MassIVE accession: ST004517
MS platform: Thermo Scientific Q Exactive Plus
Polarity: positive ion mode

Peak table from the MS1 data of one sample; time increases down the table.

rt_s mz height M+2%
849 184.9852 6.6e5 -
849 110.5213 6.2e5 -
849 128.1430 6.1e5 -
849 319.2624 5.2e5 -
850 583.4403 3.4e6 -
850 482.3673 2.4e6 -
850 463.3415 1.9e6 -
850 394.3153 1.7e6 -
850 730.5289 1.3e6 -
850 100.1118 1.2e6 -
850 174.1274 9.7e5 -
850 443.2968 7.2e5 -
850 689.4912 5.7e5 -
850 711.5043 5.6e5 -
850 621.3952 5.3e5 -
851 315.2887 3.0e6 -
851 686.5028 3.0e6 -
851 427.3561 2.7e6 -
851 441.3284 2.7e6 -
851 261.2572 2.7e6 -
851 438.3415 2.3e6 -
851 279.2677 2.2e6 -
851 165.0905 2.0e6 -
851 614.4456 1.2e6 -
851 485.3554 1.2e6 -
851 744.5080 1.1e6 -
851 340.2840 9.3e5 -
851 205.6209 7.0e5 -
851 415.2127 5.9e5 -
851 864.6226 5.7e5 -
851 702.4987 5.6e5 -
851 628.4972 5.5e5 -
851 487.3225 4.3e5 -
851 445.3664 3.4e6 -
851 658.4720 8.6e5 -
852 570.4196 2.5e6 -
852 455.3330 1.6e6 -
852 820.5965 1.4e6 -
852 470.3496 1.2e6 -
852 584.4719 1.1e6 -
852 461.2495 9.4e5 -
852 577.3699 8.6e5 -
852 419.3156 8.6e5 -
852 667.4780 7.7e5 -
852 690.4395 7.6e5 -
852 97.4241 7.0e5 -
852 816.5647 6.8e5 -
852 542.3889 4.8e5 -
853 776.5706 2.7e6 -
853 453.8386 2.0e6 -
853 464.8297 1.3e6 -
853 391.2444 1.2e6 -
853 309.2417 5.9e5 -
853 450.3779 5.8e5 -
853 355.2443 5.2e5 -
854 540.4448 2.5e6 -
854 602.3875 1.1e6 -
854 128.1017 5.4e5 -
854 513.3667 4.4e5 -
854 526.3934 2.0e6 -
854 623.4513 9.7e5 -
854 501.3537 9.5e5 -
854 737.4991 8.7e5 -
854 445.3257 6.9e5 -
854 645.4652 6.7e5 -
854 461.3612 6.3e5 -
854 890.6011 4.4e5 -
855 496.4190 4.3e6 -
855 433.2547 2.2e6 -
855 906.6695 2.0e6 15
855 431.3506 1.9e6 -
855 85.1000 1.2e6 -
855 448.3368 9.7e5 -
855 489.3169 7.5e5 -
855 85.1015 6.3e5 -
855 723.5397 6.2e5 -
855 163.9901 5.0e5 -
855 630.4405 4.5e5 -
856 423.3613 2.2e6 -
856 295.2625 1.4e6 -
856 693.4737 1.2e6 -
856 559.3809 1.1e6 -
856 601.4384 9.1e5 -
856 832.5969 7.7e5 -
856 536.3877 6.9e5 -
857 452.3932 3.8e6 -
857 482.3673 2.4e6 -
857 788.5344 1.7e6 -
857 649.4480 1.7e6 -
857 658.4726 8.7e5 -
857 834.6124 8.4e5 -
857 419.3150 7.8e5 -
857 295.2415 5.5e5 -
858 514.3755 1.3e6 -
858 514.3358 8.9e5 -
858 122.0961 6.0e5 -
858 904.6546 5.1e5 -
858 608.4282 4.8e5 -
858 463.8221 4.4e5 -
858 341.3043 2.6e6 -
858 605.4217 2.2e6 -
858 461.3442 1.7e6 -
858 515.3543 1.6e6 -
858 614.4457 1.6e6 -
858 408.3673 1.6e6 -
858 228.2319 1.4e6 -
858 579.4250 1.1e6 -
858 355.2825 1.0e6 -
858 305.2832 9.4e5 -
858 557.9135 7.4e5 -
858 142.1587 5.9e5 -
858 452.8308 4.8e5 -
858 322.2723 4.6e5 -
858 313.2730 4.6e5 -
859 561.3958 3.2e6 -
859 492.3623 2.7e6 -
859 790.5861 1.4e6 13
859 539.4139 8.5e5 -
860 471.3280 3.8e6 -
860 591.3162 2.3e6 -
860 438.3415 1.9e6 -
860 495.3879 1.3e6 -
860 613.2983 1.2e6 -
860 734.4662 5.3e5 -
860 333.1506 4.5e5 -
860 385.3458 4.4e5 -
861 341.2655 2.7e6 -
861 570.4198 2.4e6 -
861 557.4125 1.2e6 -
861 564.4020 5.9e5 -
861 364.3410 5.4e5 -
862 110.0198 4.2e6 -
862 98.5118 3.3e6 -
862 451.3618 2.7e6 -
862 746.5602 2.5e6 -
862 535.3987 1.0e6 -
862 496.4192 9.5e5 -
862 690.4400 9.2e5 -
862 498.3622 6.4e5 -
862 470.3108 6.2e5 -
862 475.2653 4.8e5 -
862 526.3934 3.8e6 -
862 427.3020 3.4e6 10
862 878.6371 1.1e6 -
862 450.8142 7.8e5 -
862 542.3883 5.5e5 -
863 646.4143 8.9e5 -
863 356.3152 7.2e5 -
863 439.8234 5.4e5 -
863 520.3752 5.0e5 -
863 394.3153 4.7e5 -
863 438.8152 4.3e5 -
864 834.6128 2.8e6 14
864 426.3235 2.0e6 -
864 876.6231 1.8e6 -
864 428.8013 8.2e5 -
864 417.8103 6.3e5 -
865 378.3207 4.3e6 -
865 602.3884 1.0e6 -
865 383.2760 9.4e5 -
865 487.3231 6.0e5 -
866 311.2575 4.1e6 -
866 297.2784 2.9e6 -
866 388.3050 2.7e6 -
866 591.3165 2.7e6 8
866 443.2974 6.6e5 -
866 613.2985 6.1e5 -
866 802.5507 4.9e5 -
866 795.5419 4.6e5 -
867 558.3625 1.5e6 -
867 275.2578 1.2e6 -
867 513.3860 9.2e5 -
867 297.2397 9.0e5 -
867 420.2138 7.9e5 -
867 563.3181 6.5e5 -
868 334.2946 1.2e6 -
868 751.5163 8.1e5 -
869 394.3155 1.5e6 -
869 452.3571 7.0e5 -
869 656.4930 5.5e5 -
870 353.2680 3.1e6 -
870 371.2785 2.6e6 -
870 707.4899 1.1e6 -
870 540.4092 7.1e5 -
870 293.2470 5.5e5 -
871 663.4635 1.8e6 -
871 612.4666 1.2e6 -
871 514.3360 8.2e5 -
871 295.2626 7.7e5 -
871 519.2914 6.9e5 -
871 470.3494 6.8e5 -
871 744.5451 5.6e5 -
872 313.2729 8.8e5 -
872 846.5762 8.0e5 19
872 496.3831 7.4e5 -
872 674.4856 4.7e5 -
873 619.4376 2.4e6 7
873 482.8596 1.2e6 -
873 700.5185 1.2e6 -
873 493.8506 1.0e6 -
873 367.2811 9.1e5 -
873 448.3364 7.5e5 -
873 628.4614 7.5e5 -
873 311.1634 4.6e5 -
873 597.4557 4.7e5 -
873 520.3752 4.3e5 -
874 548.2991 4.2e6 8
874 531.2726 2.4e6 -
874 656.4927 1.9e6 -
874 576.3306 7.9e5 -
874 834.6120 4.4e5 -
875 575.4117 3.5e6 8
875 584.4355 9.5e5 -
875 553.4296 7.2e5 -
875 790.5867 6.4e5 -
875 452.3571 6.1e5 -
876 964.7117 6.4e5 15
876 445.3669 5.2e5 -
877 612.4669 3.8e6 -
877 509.4037 1.7e6 -
877 746.5608 1.6e6 -
877 554.4616 8.6e5 -
877 630.4590 7.3e5 -
877 652.4723 5.8e5 -
877 540.4093 1.7e6 -
877 256.2631 1.3e6 -
878 702.5347 2.9e6 9
878 465.3777 2.7e6 -
878 490.3651 1.9e6 -
878 510.4353 1.3e6 -
878 608.4463 9.3e5 -
878 573.3964 4.4e5 -
879 658.5085 3.9e6 10
879 586.4329 8.1e5 -
879 455.3446 5.3e5 -
880 496.3832 1.7e6 -
880 527.3836 9.6e5 -
880 521.3832 5.4e5 -
880 628.4616 4.5e5 -
881 421.3515 2.6e6 -
881 466.4093 1.1e6 -
881 529.3702 5.5e5 -
881 476.3497 1.8e6 -
881 499.3704 7.9e5 -
881 564.4200 6.8e5 -
881 584.4357 6.7e5 -
881 467.8365 5.2e5 -
881 478.8274 5.0e5 -
882 452.3573 1.3e6 -
882 485.3438 1.1e6 -
882 443.3126 1.1e6 -
882 934.6652 8.7e5 20
882 475.3418 5.4e5 -
883 399.3075 2.1e6 -
883 377.3255 1.8e6 -
883 477.3570 1.1e6 -
883 540.4093 1.1e6 -
884 428.3001 5.7e5 -
885 299.2941 3.5e6 -
885 441.3179 1.1e6 -
885 281.2836 8.6e5 -
885 455.3446 7.1e5 -
885 339.2883 5.3e5 -
885 263.2731 4.9e5 -
885 496.3834 1.7e6 -
885 549.2484 4.8e5 -
885 464.3575 4.3e5 -
886 282.2789 1.2e6 -
886 698.4978 9.7e5 10
887 452.3576 1.2e6 -
887 848.6289 4.3e5 -
887 703.4534 4.3e5 -
888 392.3366 8.1e5 -
889 804.6029 9.0e5 -
889 357.2996 6.3e5 -
890 256.2633 4.4e5 -
890 333.2996 2.0e6 -
890 350.3262 1.3e6 -
890 760.5769 1.1e6 13
890 355.2815 8.1e5 -
891 316.2844 2.3e6 -
891 542.4068 4.3e5 -
893 716.5508 2.6e6 11
893 270.2789 6.3e5 -
893 523.3734 4.5e5 -
894 672.5245 4.0e6 10
895 519.3862 1.7e6 -
895 297.2784 9.8e5 -
895 522.8715 8.5e5 -
895 511.8807 7.1e5 -
896 633.4532 6.4e5 -
896 659.4801 4.5e5 -
898 589.4273 1.1e6 -
898 626.4822 4.8e5 -
899 369.2968 2.8e6 -
899 430.3155 2.7e6 -
899 435.2708 1.1e6 -
899 347.3150 7.6e5 -
899 364.3414 4.7e5 -
900 505.3702 3.9e6 -
900 504.3625 1.1e6 -
900 582.4562 8.9e5 -
900 556.4046 7.6e5 -
900 637.4671 4.7e5 -
900 226.1798 4.6e5 -
900 545.4010 1.7e6 6
900 556.5289 8.2e5 7
900 615.4537 6.3e5 -
900 507.8480 5.2e5 -
901 538.4299 1.0e6 -
901 510.3990 4.4e5 -
902 501.3750 2.1e6 5
902 490.3471 5.1e5 -
904 494.4041 8.7e5 -
904 593.4408 5.3e5 -
906 144.9819 2.0e6 -
906 457.3490 1.4e6 4
907 450.3782 4.7e5 -
910 328.3207 4.1e6 2
910 308.2945 7.0e5 -
910 571.4279 4.9e5 -
912 680.4789 1.6e6 10
912 663.4523 1.3e6 14
912 685.4342 8.1e5 10
912 708.5102 5.8e5 -
913 512.5027 3.7e6 6
913 427.3564 2.3e6 5
913 384.3466 2.1e6 3
913 406.3285 1.9e6 3
913 408.3677 1.2e6 4
913 445.3669 1.1e6 5
913 338.3412 8.0e5 -
913 413.3230 5.7e5 -
914 485.3592 2.0e6 6
916 549.4143 2.8e6 -
916 144.9819 1.2e6 -
916 548.4069 1.0e6 -
916 534.3911 1.9e6 -
916 533.3835 7.6e5 -
916 585.4252 4.7e5 -
916 519.3680 4.3e5 -
917 686.5397 7.3e5 9
919 642.5137 1.1e6 8
920 144.9819 7.5e5 -
921 598.4877 1.2e6 7
924 554.4618 1.2e6 7
926 144.9819 7.1e5 -
927 510.4355 9.7e5 6
929 144.9819 5.4e5 -
938 563.4124 7.1e5 -
942 284.2945 1.5e6 2
942 578.4357 9.1e5 2
943 578.9375 6.1e5 -
968 607.4569 6.0e5 -
970 124.0867 8.3e5 -
1013 124.0868 5.4e5 -
1022 144.9819 5.2e5 -
1037 144.9820 4.5e5 -
1040 144.9820 5.7e5 -
1048 144.9820 6.5e5 -
1058 144.9820 6.5e5 -
1060 144.9820 7.2e5 -
1062 144.9819 7.3e5 -
1066 124.0867 7.6e5 -
1068 144.9820 8.4e5 -
1069 144.9820 7.7e5 -
1075 144.9819 8.0e5 -
1080 142.1588 9.3e5 -
1081 123.0801 1.1e6 -
1082 540.5337 6.9e5 -
1082 108.0805 4.3e5 -
1083 122.0961 2.7e6 -
1083 129.9873 1.5e6 -
1083 265.9620 1.2e6 -
1083 107.9665 1.2e6 -
1083 80.9479 8.7e5 -
1083 104.0703 7.7e5 -
1083 87.0439 6.5e5 -
1084 142.1587 4.1e6 -
1084 128.1067 1.4e6 -
1084 90.0911 1.3e6 -
1084 194.1171 1.1e6 -
1084 103.9551 6.0e5 -
1084 104.1067 6.0e5 -
1084 138.0910 5.4e5 -
1084 186.9804 2.4e6 -
1084 224.1276 2.2e6 -
1084 274.2734 1.1e6 -
1085 109.5212 3.7e6 -
1085 141.9581 3.4e6 -
1085 163.9900 2.5e6 -
1085 207.0169 2.0e6 44
1085 223.9877 2.0e6 -
1085 138.9948 1.8e6 -
1085 205.0165 1.7e6 -
1085 113.0163 1.7e6 -
1085 181.9877 1.0e6 -
1085 131.5331 1.0e6 -
1085 153.9929 9.7e5 -
1085 143.9804 6.2e5 -
